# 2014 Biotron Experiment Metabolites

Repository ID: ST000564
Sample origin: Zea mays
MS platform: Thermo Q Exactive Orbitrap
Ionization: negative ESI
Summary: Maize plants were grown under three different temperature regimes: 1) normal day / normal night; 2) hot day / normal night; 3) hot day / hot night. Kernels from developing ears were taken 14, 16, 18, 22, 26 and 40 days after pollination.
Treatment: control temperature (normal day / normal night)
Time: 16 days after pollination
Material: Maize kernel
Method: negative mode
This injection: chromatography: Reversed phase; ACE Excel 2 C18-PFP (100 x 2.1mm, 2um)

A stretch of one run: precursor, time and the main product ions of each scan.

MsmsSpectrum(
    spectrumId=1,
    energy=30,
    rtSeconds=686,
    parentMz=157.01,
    peak_list=[(89.024,100)]
)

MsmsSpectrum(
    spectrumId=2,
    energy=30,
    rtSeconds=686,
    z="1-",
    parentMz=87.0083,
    peak_list=[(59.013,7),(87.008,100)]
)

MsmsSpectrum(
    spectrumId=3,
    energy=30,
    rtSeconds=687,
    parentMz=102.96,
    peak_list=[(56.130,26),(59.013,100),(74.961,56),(85.123,23),(102.957,24)]
)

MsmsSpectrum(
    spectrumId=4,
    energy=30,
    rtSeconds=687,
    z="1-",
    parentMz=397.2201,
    peak_list=[(50.388,11),(65.751,11),(66.176,13),(81.731,12),(109.068,14),(143.782,11),(244.517,12),(245.582,12),(329.233,100),(351.217,24)]
)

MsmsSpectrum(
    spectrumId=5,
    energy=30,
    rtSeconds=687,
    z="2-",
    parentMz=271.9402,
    peak_list=[(57.923,40),(67.148,42),(68.995,40),(78.958,100),(111.020,96),(118.372,48),(159.222,49),(179.421,43),(334.032,46),(423.365,50)]
)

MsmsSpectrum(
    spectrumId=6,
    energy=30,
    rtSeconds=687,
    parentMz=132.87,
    peak_list=[(68.995,7),(71.013,11),(96.969,2),(115.003,20),(132.868,100)]
)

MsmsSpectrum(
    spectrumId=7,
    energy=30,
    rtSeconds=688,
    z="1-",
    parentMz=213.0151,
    peak_list=[(197.992,100),(213.015,52)]
)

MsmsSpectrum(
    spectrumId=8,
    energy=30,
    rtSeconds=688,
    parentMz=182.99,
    peak_list=[(68.995,25),(112.985,100)]
)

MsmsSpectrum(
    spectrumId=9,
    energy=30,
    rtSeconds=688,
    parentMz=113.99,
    peak_list=[(68.995,100),(84.990,6)]
)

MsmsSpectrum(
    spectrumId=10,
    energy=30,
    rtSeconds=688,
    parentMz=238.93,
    peak_list=[(102.957,100),(158.925,22)]
)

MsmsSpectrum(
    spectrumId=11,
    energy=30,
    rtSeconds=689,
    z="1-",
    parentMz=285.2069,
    peak_list=[(53.678,2),(56.540,2),(65.577,3),(88.341,2),(118.999,3),(142.378,2),(218.734,3),(267.197,5),(285.207,100)]
)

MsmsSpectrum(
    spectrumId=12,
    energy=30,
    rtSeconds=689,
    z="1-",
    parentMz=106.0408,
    peak_list=[(54.531,46),(58.367,50),(68.808,43),(71.957,42),(80.698,54),(94.791,56),(106.041,100)]
)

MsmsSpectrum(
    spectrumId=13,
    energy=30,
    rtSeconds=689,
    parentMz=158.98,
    peak_list=[(102.988,36),(130.983,100),(131.985,10)]
)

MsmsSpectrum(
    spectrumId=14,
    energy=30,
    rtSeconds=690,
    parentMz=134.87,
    peak_list=[(83.935,85),(107.036,100),(115.021,87)]
)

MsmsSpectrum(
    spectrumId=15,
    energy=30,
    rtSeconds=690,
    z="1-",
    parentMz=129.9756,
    peak_list=[(61.988,100)]
)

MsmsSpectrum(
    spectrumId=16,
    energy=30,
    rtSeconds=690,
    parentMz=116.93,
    peak_list=[(54.983,1),(55.951,1),(59.013,2),(68.921,1),(73.029,12),(75.008,1),(87.914,1),(89.014,1),(99.925,14),(116.928,100)]
)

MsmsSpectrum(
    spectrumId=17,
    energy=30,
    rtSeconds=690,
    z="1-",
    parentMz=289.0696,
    peak_list=[(69.034,14),(71.050,24),(177.091,12),(194.887,14),(221.081,100),(244.832,14)]
)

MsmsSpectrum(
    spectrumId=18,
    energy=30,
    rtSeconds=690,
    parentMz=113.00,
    peak_list=[(68.995,100),(84.990,8)]
)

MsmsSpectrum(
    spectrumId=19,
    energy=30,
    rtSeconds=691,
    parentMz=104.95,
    peak_list=[(59.514,86),(62.377,100),(66.329,86),(67.824,85)]
)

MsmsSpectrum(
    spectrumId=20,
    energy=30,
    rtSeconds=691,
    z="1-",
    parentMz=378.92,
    peak_list=[(146.961,8),(174.956,100)]
)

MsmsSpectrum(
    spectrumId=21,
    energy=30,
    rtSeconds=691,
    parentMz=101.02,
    peak_list=[(53.050,19),(57.034,26),(59.013,35),(64.079,19),(73.029,100),(80.895,20),(101.024,91)]
)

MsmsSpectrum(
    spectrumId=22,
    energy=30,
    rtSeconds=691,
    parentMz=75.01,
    peak_list=[(50.358,2),(50.773,2),(51.723,2),(66.000,2),(72.804,2),(72.921,1),(72.992,3),(75.008,100)]
)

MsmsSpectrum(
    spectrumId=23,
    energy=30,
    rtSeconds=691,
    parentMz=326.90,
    peak_list=[(102.948,32),(146.939,100),(190.928,18),(190.947,4),(259.193,19),(309.208,6)]
)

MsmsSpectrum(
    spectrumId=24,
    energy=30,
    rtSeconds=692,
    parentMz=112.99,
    peak_list=[(68.995,100),(84.990,6),(112.986,7)]
)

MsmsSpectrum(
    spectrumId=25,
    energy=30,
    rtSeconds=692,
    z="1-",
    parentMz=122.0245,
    peak_list=[(76.970,18),(79.029,21),(94.980,100),(95.013,19),(122.025,59)]
)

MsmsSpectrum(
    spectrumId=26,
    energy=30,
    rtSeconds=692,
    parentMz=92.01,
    peak_list=[(59.536,13),(65.014,100),(68.381,15)]
)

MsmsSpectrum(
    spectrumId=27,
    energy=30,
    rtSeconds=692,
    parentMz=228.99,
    peak_list=[(68.995,10),(112.985,100),(182.989,34),(211.134,6)]
)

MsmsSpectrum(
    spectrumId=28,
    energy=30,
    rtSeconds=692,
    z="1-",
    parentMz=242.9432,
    peak_list=[(146.961,80),(174.956,100)]
)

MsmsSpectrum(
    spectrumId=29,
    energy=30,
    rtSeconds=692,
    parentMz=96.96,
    peak_list=[(78.958,100),(96.960,41)]
)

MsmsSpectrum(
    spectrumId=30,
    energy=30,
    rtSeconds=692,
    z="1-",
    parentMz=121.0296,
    peak_list=[(50.647,10),(68.607,10),(94.029,16),(121.030,100)]
)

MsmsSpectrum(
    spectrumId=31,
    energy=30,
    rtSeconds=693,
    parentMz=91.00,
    peak_list=[(65.014,100),(65.696,92)]
)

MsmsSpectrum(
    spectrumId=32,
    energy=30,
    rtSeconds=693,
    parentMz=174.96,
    peak_list=[(118.966,10),(146.961,100),(174.956,9)]
)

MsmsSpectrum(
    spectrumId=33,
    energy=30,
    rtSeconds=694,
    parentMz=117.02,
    peak_list=[(59.013,9),(69.097,6),(73.029,100),(95.877,6),(99.925,93),(117.019,17)]
)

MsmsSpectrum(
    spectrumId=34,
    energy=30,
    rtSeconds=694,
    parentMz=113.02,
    peak_list=[(68.995,100),(84.990,5)]
)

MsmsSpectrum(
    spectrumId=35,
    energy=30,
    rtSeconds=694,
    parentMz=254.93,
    peak_list=[(51.926,6),(78.959,51),(112.985,6),(186.941,100),(238.802,5)]
)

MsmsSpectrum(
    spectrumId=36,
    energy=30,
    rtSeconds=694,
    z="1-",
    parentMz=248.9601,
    peak_list=[(112.986,100),(154.973,4)]
)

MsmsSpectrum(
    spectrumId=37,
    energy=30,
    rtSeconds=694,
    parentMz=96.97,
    peak_list=[(78.958,100),(96.969,19)]
)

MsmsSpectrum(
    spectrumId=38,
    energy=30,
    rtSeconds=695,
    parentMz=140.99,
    peak_list=[(55.891,16),(72.992,100),(78.975,15),(137.951,15)]
)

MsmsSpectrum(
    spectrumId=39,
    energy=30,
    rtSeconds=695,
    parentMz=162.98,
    peak_list=[(94.995,5),(118.993,100)]
)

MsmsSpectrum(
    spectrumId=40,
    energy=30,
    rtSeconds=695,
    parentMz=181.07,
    peak_list=[(68.995,7),(86.986,10),(112.985,100),(181.072,6)]
)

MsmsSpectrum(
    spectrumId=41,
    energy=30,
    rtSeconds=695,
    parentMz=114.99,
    peak_list=[(63.998,10),(68.995,100),(69.998,50),(71.013,13),(72.008,10),(72.962,9),(78.966,11),(79.035,9),(89.014,11),(92.109,11)]
)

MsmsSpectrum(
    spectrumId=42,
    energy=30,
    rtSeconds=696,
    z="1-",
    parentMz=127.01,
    peak_list=[(82.946,7),(82.989,100),(105.096,6),(111.150,6),(120.096,6)]
)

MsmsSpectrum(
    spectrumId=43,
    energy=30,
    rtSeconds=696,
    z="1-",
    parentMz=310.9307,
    peak_list=[(146.961,21),(174.956,100)]
)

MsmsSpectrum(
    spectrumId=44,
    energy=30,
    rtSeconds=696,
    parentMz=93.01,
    peak_list=[(54.913,42),(65.014,100)]
)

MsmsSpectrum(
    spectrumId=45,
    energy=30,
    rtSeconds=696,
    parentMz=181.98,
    peak_list=[(68.995,18),(86.986,6),(112.985,100)]
)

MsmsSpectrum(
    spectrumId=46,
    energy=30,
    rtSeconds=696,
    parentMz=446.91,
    peak_list=[(174.956,100)]
)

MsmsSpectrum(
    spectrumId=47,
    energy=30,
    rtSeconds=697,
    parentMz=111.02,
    peak_list=[(59.013,100),(67.018,4),(68.025,4),(83.013,7),(111.020,37)]
)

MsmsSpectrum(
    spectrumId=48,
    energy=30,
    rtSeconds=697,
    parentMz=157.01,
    peak_list=[(89.024,100)]
)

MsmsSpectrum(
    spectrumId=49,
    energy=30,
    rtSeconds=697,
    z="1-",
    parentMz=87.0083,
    peak_list=[(50.632,5),(55.422,5),(69.614,5),(87.008,100)]
)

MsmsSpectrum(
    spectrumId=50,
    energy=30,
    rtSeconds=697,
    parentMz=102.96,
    peak_list=[(59.013,40),(74.961,100),(75.008,18),(102.959,23)]
)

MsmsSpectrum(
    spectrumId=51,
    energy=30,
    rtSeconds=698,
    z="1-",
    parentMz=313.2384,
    peak_list=[(102.957,5),(112.153,4),(174.957,4),(176.961,7),(313.239,100)]
)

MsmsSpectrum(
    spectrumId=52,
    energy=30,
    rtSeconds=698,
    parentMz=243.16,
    peak_list=[(146.961,79),(174.956,100),(181.160,14),(225.149,35),(243.160,48)]
)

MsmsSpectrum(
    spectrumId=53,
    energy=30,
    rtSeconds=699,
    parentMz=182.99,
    peak_list=[(68.995,27),(112.985,100)]
)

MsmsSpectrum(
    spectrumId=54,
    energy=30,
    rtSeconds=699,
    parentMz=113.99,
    peak_list=[(68.995,100),(84.990,6)]
)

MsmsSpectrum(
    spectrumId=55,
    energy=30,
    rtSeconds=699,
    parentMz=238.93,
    peak_list=[(102.957,100),(158.926,17),(171.103,5)]
)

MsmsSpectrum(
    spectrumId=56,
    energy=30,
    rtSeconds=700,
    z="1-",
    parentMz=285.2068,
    peak_list=[(111.855,4),(226.871,3),(285.207,100)]
)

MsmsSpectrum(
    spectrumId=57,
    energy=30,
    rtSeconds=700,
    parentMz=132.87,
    peak_list=[(68.995,9),(71.013,14),(96.969,5),(112.101,3),(115.004,24),(132.868,100)]
)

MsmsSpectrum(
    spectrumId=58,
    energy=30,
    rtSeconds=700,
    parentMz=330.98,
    peak_list=[(54.012,9),(109.109,9),(118.992,16),(253.130,12),(313.241,39),(330.983,100)]
)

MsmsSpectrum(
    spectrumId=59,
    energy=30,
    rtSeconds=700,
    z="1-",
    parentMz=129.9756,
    peak_list=[(61.988,100)]
)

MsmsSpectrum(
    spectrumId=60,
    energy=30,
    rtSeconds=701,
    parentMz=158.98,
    peak_list=[(102.988,24),(130.983,100),(131.985,10),(158.979,8)]
)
